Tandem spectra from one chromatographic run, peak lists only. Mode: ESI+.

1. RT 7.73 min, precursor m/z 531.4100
strong (>30%): 183.977 512.342 513.298
medium (5-30%): 184.981 185.948
weak (<5%): 511.356

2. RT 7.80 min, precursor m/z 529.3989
strong (>30%): 104.107 184.074
medium (5-30%): 105.110 185.077 512.393
weak (<5%): 511.389

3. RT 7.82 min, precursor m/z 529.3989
strong (>30%): 184.019 511.396 512.368
medium (5-30%): 185.035

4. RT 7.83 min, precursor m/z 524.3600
strong (>30%): 505.275 506.253
medium (5-30%): 183.974 184.966 185.951
weak (<5%): 504.365

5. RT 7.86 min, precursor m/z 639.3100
strong (>30%): 583.250
medium (5-30%): 394.090 395.092 526.185 527.187 582.246 639.312
weak (<5%): 338.027 393.087

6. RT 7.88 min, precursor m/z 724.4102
strong (>30%): 581.243 637.306
medium (5-30%): 184.073 393.088 525.184
weak (<5%): 298.121 621.138 703.850

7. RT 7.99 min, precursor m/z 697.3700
strong (>30%): 114.140 184.074 194.936 197.078 255.119 268.915 350.229 428.121 527.305 572.576 581.244 594.122 615.169 659.288
medium (5-30%): 156.009 322.890 322.904

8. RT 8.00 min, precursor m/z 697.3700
strong (>30%): 637.245 679.485
medium (5-30%): 271.093 511.266 551.167 567.298 591.187 593.766 609.290 612.260 615.285 634.235 636.502 638.292 639.280 648.834 659.223 665.397 678.485 680.350 688.464
weak (<5%): 308.981 317.154 327.155 329.095 365.313 383.328 394.412 532.252 561.210 565.235 568.946 607.521 608.585 611.296 660.522

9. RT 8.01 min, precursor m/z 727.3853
strong (>30%): 369.182 613.270 669.332
medium (5-30%): 313.120 557.208 614.274 670.338
weak (<5%): 727.378

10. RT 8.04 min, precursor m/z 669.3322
strong (>30%): 613.167
medium (5-30%): 369.147 557.149
weak (<5%): 613.903

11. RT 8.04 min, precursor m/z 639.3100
strong (>30%): 527.187 583.249
medium (5-30%): 394.090 395.092 526.184 582.247 639.313
weak (<5%): 338.028 393.087

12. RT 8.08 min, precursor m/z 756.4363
strong (>30%): 369.182 613.269 669.331
medium (5-30%): 313.120 557.207
weak (<5%): 181.026 283.109

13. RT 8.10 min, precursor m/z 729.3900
strong (>30%): 614.272 615.276 670.337 671.338
medium (5-30%): 126.842 140.123 149.110 163.061 174.915 219.151 235.143 238.892 268.898 311.891 369.184 370.185 371.188 467.934 520.020 525.148 533.883 558.213 559.215 634.691 659.796 669.027 700.498
weak (<5%): 149.117 479.170

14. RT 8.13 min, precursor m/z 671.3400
strong (>30%): 369.183 370.186 371.189 558.210 559.213 614.273 615.276 671.338
medium (5-30%): 181.026 182.030 245.094 246.097 283.110 284.113 313.120 314.124 315.126 557.208 613.268
weak (<5%): 189.031 227.047 384.202 502.148

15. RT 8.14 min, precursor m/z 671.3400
strong (>30%): 614.314
medium (5-30%): 369.162 370.163 558.167 613.654 615.096

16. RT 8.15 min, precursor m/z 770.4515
strong (>30%): 669.259
weak (<5%): 670.358 671.399

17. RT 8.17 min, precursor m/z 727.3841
strong (>30%): 369.182 613.269 669.331
medium (5-30%): 557.211
weak (<5%): 153.049 153.184 183.104 233.982 578.607 614.218

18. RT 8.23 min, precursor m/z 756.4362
strong (>30%): 369.182 613.269 669.332
medium (5-30%): 313.120 557.207
weak (<5%): 181.026 283.110

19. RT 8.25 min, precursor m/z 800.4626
strong (>30%): 487.308 655.348 670.408 671.384 712.883 715.336 740.272 741.414 764.209 781.913
medium (5-30%): 235.106 467.225 479.576 488.297 520.546 532.475 544.360 545.329 621.369 635.371 659.962 663.493 669.554 672.483 679.272 707.122 723.594 737.242 742.382 748.343 751.455 755.474 756.516 769.134 782.637 783.409

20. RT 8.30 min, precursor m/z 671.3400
strong (>30%): 369.182 370.186 371.189 558.210 559.212 614.272 615.276
medium (5-30%): 181.026 283.110 284.112 313.120 314.124 315.126 557.208 613.265
weak (<5%): 182.030 245.094 246.097 285.115

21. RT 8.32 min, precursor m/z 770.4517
strong (>30%): 669.215
medium (5-30%): 670.036 671.450 685.128 710.024 711.348 712.417 752.267 753.332
weak (<5%): 276.101 357.283 456.091 475.179 477.488 489.167 491.250 508.261 661.612 667.153 672.277 680.445 693.457 694.538 726.080 727.517 739.429 740.706 743.497 748.695

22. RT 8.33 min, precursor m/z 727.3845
strong (>30%): 369.183 613.271 669.331
medium (5-30%): 273.939 511.472 557.201 567.856 579.865 642.663
weak (<5%): 171.188 528.179

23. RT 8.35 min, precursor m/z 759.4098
strong (>30%): 401.209
medium (5-30%): 184.073 241.063 245.094 402.213 701.359
weak (<5%): 189.031 301.156 371.198 702.363

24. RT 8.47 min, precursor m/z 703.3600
strong (>30%): 245.094 401.209 402.213 403.215
medium (5-30%): 189.031 190.035 241.063 242.066 246.097 247.100
weak (<5%): 243.068 301.157

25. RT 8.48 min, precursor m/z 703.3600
strong (>30%): 401.235 402.161
medium (5-30%): 403.119 646.236
weak (<5%): 245.040

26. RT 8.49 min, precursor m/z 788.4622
strong (>30%): 401.209
medium (5-30%): 189.031 241.063 245.094 701.359
weak (<5%): 301.156 371.198

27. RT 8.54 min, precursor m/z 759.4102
strong (>30%): 401.209
medium (5-30%): 241.062 245.094 701.356
weak (<5%): 189.031

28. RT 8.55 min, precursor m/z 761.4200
strong (>30%): 401.209 402.212 403.215
medium (5-30%): 91.938 92.006 97.113 184.073 193.910 233.965 245.092 316.170 463.302 703.361

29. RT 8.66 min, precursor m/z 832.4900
strong (>30%): 355.049 503.141 747.274 772.324 814.757 815.537
medium (5-30%): 220.960 244.899 267.003 281.023 313.235 357.308 512.416 517.175 534.150 540.376 577.280 614.683 662.107 671.393 686.421 703.458 729.215 731.530 745.663 748.273 750.029 758.240 770.263 774.345 787.493 788.619 789.855 797.247 800.634 813.533

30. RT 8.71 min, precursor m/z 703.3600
strong (>30%): 245.094 401.209 402.212 403.215
medium (5-30%): 189.031 190.035 241.062 242.066 243.068 246.097 247.099
weak (<5%): 184.074 703.367

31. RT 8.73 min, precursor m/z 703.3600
strong (>30%): 401.100 402.105 403.103
medium (5-30%): 244.984 503.215 577.237 647.287 685.425 703.357
weak (<5%): 189.068 246.074 371.169 372.124 504.244 643.347 645.377 686.412

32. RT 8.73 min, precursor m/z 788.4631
strong (>30%): 184.074 401.209
medium (5-30%): 118.122 185.076 241.062 245.094 701.363 788.463
weak (<5%): 112.917 133.086 189.032 263.198 269.804 293.178 692.882 736.460

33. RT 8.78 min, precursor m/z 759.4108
strong (>30%): 184.074 401.209
medium (5-30%): 227.068 241.062 245.094 575.352 701.360
weak (<5%): 127.016 189.032 283.264 371.197

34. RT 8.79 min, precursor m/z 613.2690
strong (>30%): 313.120 369.183 557.208 613.270
medium (5-30%): 181.026 227.047 245.094 283.110 501.145
weak (<5%): 189.031 327.136

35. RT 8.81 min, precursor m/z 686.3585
strong (>30%): 669.395
medium (5-30%): 231.223 431.008 564.614 571.403 587.404 609.488 626.218 627.785 628.482 642.318 654.670 667.650 668.486
weak (<5%): 184.012 221.088 294.250 429.270 430.063 481.283 489.920 574.407 599.516 601.160 602.075 610.610 615.646 623.058 624.823 634.684 636.677 650.395 651.478 652.321 657.000 677.404

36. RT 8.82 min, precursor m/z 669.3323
strong (>30%): 313.120 369.183 557.207 613.270 669.332
medium (5-30%): 181.026 245.094 283.110
weak (<5%): 189.031 383.198 501.145

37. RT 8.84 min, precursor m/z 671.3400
strong (>30%): 369.183 370.186 371.189 558.210 559.212 614.272 615.276 671.336
medium (5-30%): 181.026 182.030 245.094 283.109 284.113 313.120 314.124 315.126 557.207 613.268
weak (<5%): 189.031 227.047 246.097 339.172 384.201 502.148

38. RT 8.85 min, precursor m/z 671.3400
strong (>30%): 614.290 615.163
medium (5-30%): 370.148 558.176 613.435
weak (<5%): 369.167 559.158

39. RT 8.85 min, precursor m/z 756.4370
strong (>30%): 369.183 557.207 613.270 669.332
medium (5-30%): 283.110 313.120
weak (<5%): 181.026 245.093

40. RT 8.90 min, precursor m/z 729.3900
strong (>30%): 669.460 670.361 671.326
medium (5-30%): 449.305 567.315 599.442 613.268 614.287 631.413 641.263 643.400 644.374 647.318 655.423 683.444 685.271 699.288 710.729 711.579 712.490
weak (<5%): 235.202 266.936 271.130 345.185 384.326 423.161 461.353 500.055 523.310 588.265 626.368 666.467 668.636 694.560 697.775

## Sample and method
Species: Homo sapiens
Mass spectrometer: LTQ Velos ETD
Method: LC-MS/MS lipidomics, positive mode
Clinical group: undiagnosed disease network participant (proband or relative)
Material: blood plasma
Project: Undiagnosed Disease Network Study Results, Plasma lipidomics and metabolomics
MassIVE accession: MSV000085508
